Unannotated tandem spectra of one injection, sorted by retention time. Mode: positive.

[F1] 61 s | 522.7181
| Ion m/z | relative abundance |
| ---: | ---: |
| 226.9477 | 4899 |
| 227.9543 | 7253 |
| 270.2749 | 6076 |
| 362.9151 | 8233 |
| 386.8586 | 9405 |
| 388.8615 | 9405 |
| 408.2354 | 9606 |
| 431.9138 | 10000 |
| 506.4836 | 8036 |
| 520.5915 | 7450 |

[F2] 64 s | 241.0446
| Ion m/z | relative abundance |
| ---: | ---: |
| 121.1054 | 537 |
| 127.9185 | 624 |
| 141.0197 | 711 |
| 155.9898 | 711 |
| 160.9514 | 508 |
| 162.9735 | 10000 |
| 163.9778 | 1176 |
| 164.9670 | 609 |
| 173.0261 | 856 |
| 178.9463 | 537 |
| 179.1433 | 537 |
| 180.9821 | 2815 |
| 181.9880 | 522 |
| 185.0391 | 522 |
| 195.0998 | 508 |
| 198.9948 | 755 |
| 200.9937 | 551 |
| 201.0614 | 595 |
| 205.1275 | 595 |
| 209.0731 | 740 |
| 212.0324 | 726 |
| 233.9195 | 769 |

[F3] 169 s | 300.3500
| Ion m/z | relative abundance |
| ---: | ---: |
| 102.9964 | 2922 |
| 132.0854 | 2857 |
| 140.0688 | 2791 |
| 140.1434 | 10000 |
| 159.9605 | 3895 |
| 165.0816 | 3376 |
| 171.1282 | 3962 |
| 180.9583 | 2987 |
| 180.9824 | 3441 |
| 207.1123 | 2922 |
| 213.0471 | 4350 |
| 219.1015 | 3441 |
| 220.1019 | 4869 |
| 222.0709 | 2987 |
| 223.9428 | 3053 |
| 233.1526 | 2857 |
| 235.1645 | 2857 |
| 242.9852 | 3312 |
| 243.1372 | 3376 |
| 251.2358 | 3181 |
| 258.0556 | 4739 |
| 259.1146 | 3181 |
| 261.1829 | 3053 |
| 262.1418 | 2791 |
| 263.1174 | 3247 |
| 263.7291 | 2857 |
| 279.0796 | 3701 |
| 283.1059 | 2857 |
| 291.7716 | 3506 |
| 298.1239 | 2857 |

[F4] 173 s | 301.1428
| Ion m/z | relative abundance |
| ---: | ---: |
| 112.9382 | 1103 |
| 133.9582 | 1127 |
| 140.1446 | 1199 |
| 143.0851 | 1127 |
| 144.0912 | 1103 |
| 153.0145 | 1103 |
| 158.0965 | 1103 |
| 170.0785 | 1343 |
| 171.0972 | 1103 |
| 179.0366 | 1223 |
| 197.1337 | 1127 |
| 199.1474 | 1127 |
| 201.0584 | 1127 |
| 204.1169 | 1391 |
| 208.0672 | 1103 |
| 209.0816 | 1367 |
| 221.1156 | 1151 |
| 222.0861 | 1247 |
| 229.0937 | 1223 |
| 230.0494 | 1103 |
| 231.1340 | 1319 |
| 235.1625 | 1606 |
| 253.1383 | 1702 |
| 253.1604 | 1223 |
| 257.0916 | 1439 |
| 258.0536 | 3405 |
| 258.2585 | 1199 |
| 259.0605 | 1415 |
| 259.1320 | 1367 |
| 283.1767 | 1103 |
| 286.0482 | 10000 |
| 286.1913 | 1223 |
| 287.0502 | 1535 |
| 288.0563 | 1295 |
| 299.1840 | 1199 |
| 301.1461 | 1655 |

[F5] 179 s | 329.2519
| Ion m/z | relative abundance |
| ---: | ---: |
| 98.9778 | 5167 |
| 105.0380 | 4718 |
| 109.0998 | 4718 |
| 133.0616 | 5167 |
| 134.9803 | 4830 |
| 137.0595 | 6405 |
| 163.0685 | 5504 |
| 170.1253 | 4830 |
| 175.0708 | 5619 |
| 183.1304 | 10000 |
| 195.0358 | 5619 |
| 203.0269 | 5619 |
| 210.1187 | 5504 |
| 214.9715 | 5842 |
| 216.9774 | 5393 |
| 217.1855 | 4830 |
| 230.0797 | 5730 |
| 240.0975 | 5842 |
| 250.1117 | 5956 |
| 251.0881 | 5730 |
| 251.1511 | 8762 |
| 257.7813 | 5167 |
| 267.9325 | 4944 |
| 267.9879 | 5504 |
| 269.1485 | 4830 |
| 271.1337 | 5282 |
| 271.1664 | 5167 |
| 273.0635 | 5730 |
| 281.1181 | 4830 |
| 285.2733 | 4718 |
| 293.1571 | 4944 |
| 303.0089 | 5842 |
| 305.0453 | 4944 |
| 324.1422 | 4944 |
| 327.1491 | 6857 |
| 327.1833 | 5393 |

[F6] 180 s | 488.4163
| Ion m/z | relative abundance |
| ---: | ---: |
| 125.0097 | 6515 |
| 128.1098 | 6970 |
| 147.1140 | 7572 |
| 163.1143 | 8482 |
| 177.0297 | 6970 |
| 209.0644 | 7268 |
| 213.0931 | 6818 |
| 215.1378 | 7420 |
| 223.0991 | 6970 |
| 234.1172 | 6970 |
| 235.0284 | 7572 |
| 252.1359 | 7268 |
| 255.0890 | 7420 |
| 288.8974 | 6515 |
| 293.1333 | 6970 |
| 301.0868 | 6818 |
| 317.1521 | 6515 |
| 345.2001 | 7420 |
| 382.2344 | 6667 |
| 389.8221 | 6818 |
| 393.0461 | 7122 |
| 397.1512 | 6970 |
| 404.6847 | 7572 |
| 411.2243 | 6970 |
| 413.2692 | 9393 |
| 414.2709 | 10000 |
| 425.1132 | 6667 |
| 448.0723 | 8482 |
| 450.1933 | 6818 |
| 453.1024 | 8634 |
| 453.1999 | 6970 |
| 454.4630 | 6515 |
| 467.9868 | 6667 |
| 469.2919 | 8634 |
| 470.7110 | 8179 |
| 485.1498 | 6818 |

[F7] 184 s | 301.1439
| Ion m/z | relative abundance |
| ---: | ---: |
| 258.0523 | 5236 |
| 259.0528 | 517 |
| 286.0471 | 10000 |
| 287.0487 | 1288 |
| 288.0525 | 368 |

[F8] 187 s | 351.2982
| Ion m/z | relative abundance |
| ---: | ---: |
| 99.0452 | 1521 |
| 105.0686 | 1183 |
| 125.0720 | 1155 |
| 133.0640 | 1381 |
| 135.0775 | 1352 |
| 163.0788 | 1325 |
| 167.0743 | 1325 |
| 173.0754 | 1325 |
| 183.9392 | 1578 |
| 185.1257 | 1212 |
| 205.0733 | 1607 |
| 206.1204 | 1352 |
| 215.0890 | 1381 |
| 219.1016 | 1381 |
| 223.1669 | 1296 |
| 225.1688 | 1578 |
| 230.1310 | 1183 |
| 249.1592 | 1212 |
| 254.0574 | 1240 |
| 255.1526 | 1240 |
| 256.0783 | 1352 |
| 271.1174 | 1352 |
| 271.1665 | 1155 |
| 277.1558 | 1240 |
| 283.1267 | 1240 |
| 284.0615 | 1325 |
| 288.1573 | 1719 |
| 289.0632 | 1409 |
| 291.1949 | 1352 |
| 297.0060 | 1464 |
| 304.0905 | 1183 |
| 308.0972 | 1268 |
| 309.1843 | 1240 |
| 319.1396 | 1212 |
| 340.3708 | 1464 |
| 349.1957 | 10000 |

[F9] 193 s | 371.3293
| Ion m/z | relative abundance |
| ---: | ---: |
| 106.0702 | 3040 |
| 121.1030 | 2973 |
| 125.0763 | 3513 |
| 137.1270 | 2906 |
| 146.1092 | 2973 |
| 185.0984 | 3648 |
| 185.1336 | 3176 |
| 187.8835 | 3243 |
| 191.0494 | 3310 |
| 191.0852 | 2906 |
| 197.8159 | 2973 |
| 203.1062 | 3985 |
| 208.8658 | 3176 |
| 211.1465 | 3176 |
| 221.1530 | 3310 |
| 226.9095 | 3716 |
| 234.1010 | 2906 |
| 243.0507 | 3379 |
| 259.1662 | 3379 |
| 261.1206 | 3648 |
| 277.0793 | 3379 |
| 292.9287 | 5000 |
| 305.1251 | 4728 |
| 305.1783 | 3310 |
| 322.0427 | 2973 |
| 322.6714 | 3040 |
| 329.0646 | 3379 |
| 329.1930 | 10000 |
| 331.0925 | 3310 |
| 332.6765 | 3243 |
| 339.0429 | 4728 |
| 345.9729 | 3445 |
| 353.1524 | 2973 |
| 360.1111 | 3243 |
| 362.1490 | 3040 |
| 368.9278 | 3310 |

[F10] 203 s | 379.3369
| Ion m/z | relative abundance |
| ---: | ---: |
| 51.9499 | 1545 |
| 96.0424 | 1254 |
| 105.0705 | 1399 |
| 117.0474 | 1312 |
| 133.0661 | 1254 |
| 137.0897 | 1516 |
| 148.9876 | 1458 |
| 149.0969 | 1370 |
| 155.1061 | 1487 |
| 168.0889 | 1370 |
| 170.8136 | 1428 |
| 175.0733 | 1428 |
| 191.0191 | 1342 |
| 191.0741 | 1662 |
| 205.0845 | 1399 |
| 207.0982 | 1254 |
| 235.1410 | 1254 |
| 242.1209 | 1370 |
| 251.9588 | 1283 |
| 253.0871 | 1195 |
| 277.0395 | 1195 |
| 279.1796 | 1662 |
| 281.1045 | 1312 |
| 285.1050 | 1225 |
| 289.0425 | 1283 |
| 295.2010 | 1545 |
| 299.1316 | 1225 |
| 299.1881 | 1283 |
| 300.1339 | 1545 |
| 329.1150 | 1545 |
| 330.0948 | 1225 |
| 333.7442 | 1370 |
| 338.1056 | 1574 |
| 340.7449 | 1399 |
| 349.6761 | 1370 |
| 377.2307 | 10000 |

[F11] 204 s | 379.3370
| Ion m/z | relative abundance |
| ---: | ---: |
| 109.0249 | 1376 |
| 121.1008 | 1745 |
| 127.0399 | 1443 |
| 132.0513 | 1611 |
| 133.1005 | 1678 |
| 145.1056 | 1745 |
| 152.0315 | 2215 |
| 154.0770 | 1611 |
| 165.0255 | 1443 |
| 183.0791 | 1544 |
| 187.0362 | 1980 |
| 187.1187 | 1410 |
| 193.0512 | 1477 |
| 216.8893 | 1477 |
| 219.1043 | 1410 |
| 229.0123 | 1644 |
| 230.1368 | 1745 |
| 233.1560 | 2013 |
| 255.0316 | 1577 |
| 275.1946 | 1779 |
| 279.0932 | 2483 |
| 279.1331 | 1611 |
| 283.1565 | 1544 |
| 288.0995 | 1477 |
| 301.1785 | 1711 |
| 307.1616 | 1443 |
| 308.9006 | 1443 |
| 313.1992 | 1577 |
| 320.0818 | 1544 |
| 320.6730 | 1443 |
| 349.2186 | 1410 |
| 354.3985 | 1544 |
| 354.9793 | 1711 |
| 356.7058 | 1577 |
| 377.2254 | 10000 |
| 377.7157 | 1879 |

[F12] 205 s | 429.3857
| Ion m/z | relative abundance |
| ---: | ---: |
| 97.0630 | 4820 |
| 155.1037 | 5906 |
| 180.9826 | 4699 |
| 191.1102 | 6147 |
| 192.9627 | 5301 |
| 204.0600 | 5906 |
| 208.1360 | 6027 |
| 213.0938 | 4940 |
| 219.0572 | 5421 |
| 238.9456 | 5421 |
| 241.1127 | 5180 |
| 241.1776 | 5060 |
| 242.1054 | 5421 |
| 249.1495 | 5421 |
| 257.0565 | 5906 |
| 257.1202 | 5546 |
| 289.1711 | 5786 |
| 305.1493 | 5060 |
| 306.8338 | 4699 |
| 340.1208 | 7835 |
| 348.0558 | 5421 |
| 351.2219 | 5180 |
| 360.6587 | 7350 |
| 368.9391 | 5301 |
| 374.2551 | 6508 |
| 380.0355 | 6748 |
| 387.2357 | 10000 |
| 392.1981 | 5180 |
| 399.1836 | 5906 |
| 400.2099 | 5786 |
| 401.2216 | 4820 |
| 411.1945 | 4940 |
| 425.0266 | 4699 |
| 427.2350 | 8076 |
| 427.3103 | 4940 |
| 427.3391 | 6989 |

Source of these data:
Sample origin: Cyanobacteria
Mass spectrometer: maXis
Preparation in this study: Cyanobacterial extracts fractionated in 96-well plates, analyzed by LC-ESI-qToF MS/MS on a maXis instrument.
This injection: method: LC-ESI-qToF MS/MS, maXis
Data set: Cyanobacteria
